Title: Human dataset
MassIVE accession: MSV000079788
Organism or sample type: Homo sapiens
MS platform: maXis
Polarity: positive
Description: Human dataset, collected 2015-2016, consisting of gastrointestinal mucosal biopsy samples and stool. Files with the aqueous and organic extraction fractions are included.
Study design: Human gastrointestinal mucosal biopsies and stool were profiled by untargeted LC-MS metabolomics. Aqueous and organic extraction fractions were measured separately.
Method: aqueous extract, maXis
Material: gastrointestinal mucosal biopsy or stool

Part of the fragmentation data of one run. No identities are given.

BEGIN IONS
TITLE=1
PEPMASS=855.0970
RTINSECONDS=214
129.1022 34
172.1002 16
183.1477 16
198.1228 43
199.1003 31
211.1485 18
216.1333 94
217.1385 22
226.1184 40
227.1000 22
227.1407 25
230.1500 20
254.1830 20
285.0176 31
297.1895 33
299.1719 17
315.2023 100
325.1505 16
370.1794 28
397.2223 18
496.2723 16
498.2659 26
499.2797 17
519.2688 16
544.2100 17
593.3498 26
593.7470 21
594.3228 16
594.7533 20
595.3134 17
601.8350 16
611.3577 28
612.3516 22
706.8063 22
707.3151 18
723.3900 16
END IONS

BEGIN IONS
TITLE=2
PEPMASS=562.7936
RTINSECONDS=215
102.0524 14
119.0486 17
120.0625 17
127.0826 24
129.1008 39
130.0467 11
136.0716 100
137.0784 14
155.0773 37
156.0082 11
166.0836 10
169.1277 35
172.1198 11
190.1161 10
197.1303 21
214.1528 12
237.1213 14
238.1537 10
240.1173 11
240.1384 25
254.1502 13
258.1369 11
265.1077 13
283.1161 12
284.1112 12
318.1297 16
393.2106 15
419.1817 16
437.1949 45
438.1891 11
439.7277 10
454.2596 12
492.2760 18
493.2774 12
494.7171 10
527.3218 11
END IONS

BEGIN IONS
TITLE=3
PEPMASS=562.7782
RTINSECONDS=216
102.0462 14
110.0665 15
120.0614 16
127.0820 16
129.0962 82
136.0699 100
141.1009 16
142.1157 15
155.0735 43
155.1081 19
156.0131 27
169.0950 13
169.1277 32
173.0922 13
180.0975 13
183.1426 14
187.0685 14
197.1104 20
198.1152 14
227.0976 20
228.0929 15
229.1154 18
230.1494 13
237.1107 14
244.0877 14
265.1037 18
281.1231 17
290.1394 18
318.1242 17
351.1927 20
359.6918 15
419.1628 25
437.1868 18
438.1776 15
492.2665 28
497.9437 13
END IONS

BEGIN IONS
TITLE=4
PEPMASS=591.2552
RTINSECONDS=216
129.0959 9
155.0748 4
156.0051 3
159.0858 3
166.0798 3
171.0661 4
185.0810 12
186.0910 3
196.0521 6
197.1223 7
198.1255 4
201.1133 4
213.0792 14
214.0869 4
214.1055 4
228.1081 4
249.1264 4
255.1334 3
280.1208 6
294.1260 4
303.1549 3
306.9912 100
307.3675 3
307.9959 17
308.9880 45
309.9855 6
311.1581 6
312.1437 6
325.0009 4
367.1577 4
370.0877 3
427.1480 3
498.2409 3
513.7783 3
524.6210 3
585.7341 3
END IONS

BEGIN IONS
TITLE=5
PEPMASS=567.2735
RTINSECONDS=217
92.0439 4
108.0394 16
110.0629 3
115.0874 3
120.0766 5
127.0945 4
129.0967 4
143.0723 3
156.0052 100
157.0080 11
157.9965 5
159.0805 3
169.1248 3
170.0435 3
178.0947 3
183.1327 3
197.1222 3
204.1263 3
205.0952 3
219.0270 3
228.1726 4
230.0467 3
231.0937 3
237.1191 3
258.1021 3
271.0664 3
284.1142 3
285.0096 94
286.0152 10
287.0072 9
301.0894 2
321.1443 3
367.1377 3
369.1927 3
377.0967 3
418.2461 3
END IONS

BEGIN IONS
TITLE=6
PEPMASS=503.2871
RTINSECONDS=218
110.0682 15
113.0642 5
129.0953 16
130.0909 5
133.0799 100
134.0863 7
136.0714 7
141.0946 7
146.0597 7
146.1150 5
157.0886 9
159.1082 6
167.0721 7
175.0863 10
177.1054 56
187.1393 8
188.0674 8
195.0651 5
203.0573 6
203.0956 5
205.0869 9
213.1502 14
221.1299 8
231.1173 8
237.1216 6
247.1432 5
284.1218 10
285.1155 8
292.1541 6
347.1950 7
355.1573 5
378.2041 6
398.1873 6
412.2221 6
429.2323 7
454.7417 6
END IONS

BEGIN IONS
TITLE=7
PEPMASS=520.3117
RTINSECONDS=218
89.0561 8
110.0652 3
117.0891 5
129.0959 10
133.0806 100
134.0826 5
135.0938 5
156.0091 4
175.0893 8
177.1044 58
178.1058 6
179.1220 4
183.1051 3
186.1216 4
187.0903 4
221.1291 14
222.1368 3
226.1162 3
252.1935 3
265.1523 8
280.0976 4
283.1584 4
301.0889 4
309.1786 4
310.1795 3
319.1620 4
358.9841 3
371.2144 3
415.2282 4
416.2180 3
459.2534 5
459.2774 6
503.2835 15
503.4369 5
504.2961 9
517.7374 4
END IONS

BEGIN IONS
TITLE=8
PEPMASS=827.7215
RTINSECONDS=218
106.0468 9
129.0967 100
130.1017 11
183.1416 14
185.0865 7
187.0647 8
195.0708 5
195.1089 6
205.0880 5
209.0839 9
211.1353 9
212.1333 6
213.0793 15
215.1292 14
216.1257 8
217.0729 10
226.1090 29
240.1239 20
244.1204 23
245.1234 5
258.1006 8
258.1345 7
308.1504 7
313.1728 9
314.1644 6
325.1735 5
344.1153 6
355.1465 9
373.1571 5
386.1870 5
415.1495 7
442.2167 5
514.2477 6
585.2380 5
619.2822 11
656.3381 6
END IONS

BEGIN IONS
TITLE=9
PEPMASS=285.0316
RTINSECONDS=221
92.0518 21
108.0480 100
109.0509 5
130.0208 13
132.0186 6
156.0172 76
157.0205 6
158.0143 3
184.0784 2
END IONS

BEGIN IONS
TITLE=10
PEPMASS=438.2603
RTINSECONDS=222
110.0728 100
120.0848 23
129.1047 62
136.0735 27
136.0893 41
143.1209 27
157.1001 44
157.1306 35
158.0959 45
164.0844 22
171.1179 52
171.1530 87
172.1236 20
172.1572 21
173.0890 20
181.1137 41
183.1150 22
186.0928 88
199.1465 26
200.1405 23
209.1101 58
228.1397 71
257.1324 32
266.1677 36
270.1826 20
271.1838 20
282.1645 22
285.1546 20
291.1567 25
297.1216 25
302.1761 20
310.1826 24
311.1876 21
337.2036 30
353.1854 27
357.2119 20
END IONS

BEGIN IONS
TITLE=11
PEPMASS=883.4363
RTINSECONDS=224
116.0721 29
129.0996 71
147.1133 22
169.1327 30
198.1282 25
201.0689 23
227.1017 75
237.1314 21
268.1351 30
298.1769 32
308.1694 23
326.1721 46
331.1072 21
357.2060 22
367.1961 22
424.2221 21
427.1608 32
466.2303 37
486.2683 26
514.2445 22
526.2227 40
601.3279 25
620.8239 43
621.3276 36
668.3660 22
720.8364 44
721.3659 72
755.3940 76
755.4772 27
757.3770 32
785.3896 30
833.8904 28
834.3860 22
860.2076 21
863.0316 23
883.4457 100
END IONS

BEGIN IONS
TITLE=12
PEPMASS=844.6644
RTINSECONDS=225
115.0846 28
129.1017 100
171.1146 19
181.1396 21
183.1492 17
186.1254 15
198.1233 25
199.1058 25
213.0862 18
216.1322 56
217.1364 17
226.1195 45
227.1097 27
228.1144 21
228.1734 20
230.1522 38
240.1342 15
256.1677 26
269.1215 15
297.1927 38
315.2031 77
316.1957 18
370.1684 16
383.2047 15
487.2309 20
498.2629 47
540.3211 15
576.3323 17
583.2411 16
586.3010 22
611.3570 39
612.3365 16
698.3284 15
712.3670 15
731.6342 15
812.4032 17
END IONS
